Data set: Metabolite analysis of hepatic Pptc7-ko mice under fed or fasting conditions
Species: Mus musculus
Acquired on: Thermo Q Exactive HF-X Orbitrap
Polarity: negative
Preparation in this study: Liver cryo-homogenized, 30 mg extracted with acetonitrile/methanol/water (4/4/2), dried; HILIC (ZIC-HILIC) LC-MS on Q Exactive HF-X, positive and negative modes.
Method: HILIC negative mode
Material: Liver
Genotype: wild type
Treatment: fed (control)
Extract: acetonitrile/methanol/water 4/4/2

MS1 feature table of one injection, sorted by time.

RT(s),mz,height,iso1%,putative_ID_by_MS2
716,142.9742,6.4e6,-,
718,158.9934,5.4e6,5,
719,434.9475,9.2e6,11,
721,336.9707,1.4e7,9,
724,140.9074,9.5e6,4,
724,238.9935,1.7e7,7,
724,418.9738,7.0e6,12,
727,320.9967,2.2e7,8,
729,141.0160,1.0e9,4,
729,223.0195,1.2e8,7,
729,305.0229,1.1e8,9,
729,387.0260,7.8e7,11,
729,469.0289,3.5e7,13,
729,402.9997,1.7e7,11,
729,143.9903,1.5e7,2,
729,551.0322,1.4e7,15,
729,127.0002,9.2e6,-,
729,124.0006,9.0e6,4,
729,485.0028,8.9e6,15,
729,633.0352,6.0e6,17,
733,140.9076,1.0e7,4,
772,140.0109,1.6e7,-,
854,242.0795,2.1e7,7,C7H17NO6P-
854,168.0423,1.6e7,4,C4H11NO4P-
926,154.9466,2.4e7,-,
927,372.8648,7.6e6,-,
947,313.9307,2.4e7,-,
947,208.9340,1.2e7,-,
947,294.8878,6.1e6,-,
953,371.8679,1.1e7,-,
953,391.9080,1.0e7,-,
972,235.9531,2.0e7,-,
980,286.9117,6.4e6,-,
1020,232.9785,3.2e7,-,
1021,292.9456,1.7e7,-,
1021,430.8351,1.4e7,-,
1021,508.8124,9.6e6,-,
1021,550.7689,6.1e6,-,
1036,145.0973,1.4e7,7,
1036,131.0816,6.4e6,6,
1051,174.9538,1.2e7,-,
1051,156.0004,1.0e7,-,
1052,172.9571,1.7e8,-,
1052,232.9243,1.1e8,-,
1052,233.9237,1.8e7,-,
1052,173.9566,1.8e7,14,
1052,311.9013,1.2e7,-,
1052,312.8983,8.3e6,-,
1052,310.9018,6.0e7,-,
1052,292.8913,4.4e7,-,
1052,370.8685,4.3e7,-,
1052,234.9211,1.2e7,-,
1052,293.8908,8.9e6,6,
1056,155.0008,1.9e8,-,
1068,94.9795,3.0e7,-,
1072,156.9975,7.3e6,-,
1231,154.9466,1.6e7,-,
1320,112.9845,5.5e6,-,
1326,434.8609,1.6e7,-,
1326,572.8051,6.0e6,37,
1326,412.8244,5.6e6,28,
1326,508.8124,5.5e6,35,
1327,232.9243,3.5e8,-,
1327,310.9018,2.1e8,-,
1327,292.8914,2.0e8,-,
1327,370.8685,7.2e7,26,
1327,172.9571,7.1e7,-,
1327,233.9237,5.4e7,11,
1327,311.9013,4.4e7,-,
1327,293.8908,4.0e7,-,
1327,234.9212,3.7e7,-,
1327,312.8983,3.1e7,-,
1327,294.8878,2.6e7,-,
1327,154.9465,1.5e7,-,
1327,430.8351,1.3e7,28,
1327,293.9449,8.1e6,11,
1327,352.8575,7.9e6,24,
1327,173.9567,6.9e6,15,
1327,274.8798,6.6e6,-,
1327,116.9275,5.6e6,-,
1329,292.9455,5.6e7,-,
1329,294.9419,5.5e6,-,
1334,112.9845,6.9e6,-,
1335,494.8277,5.6e6,-,
1335,283.2640,2.1e7,-,
1338,255.2326,3.4e7,18,
1339,82.9531,1.1e7,-,
1355,374.8941,8.1e6,-,
1364,116.9275,5.8e6,-,
1373,146.9650,6.9e7,-,
1375,314.9275,1.2e7,-,
1378,143.9905,8.5e6,3,
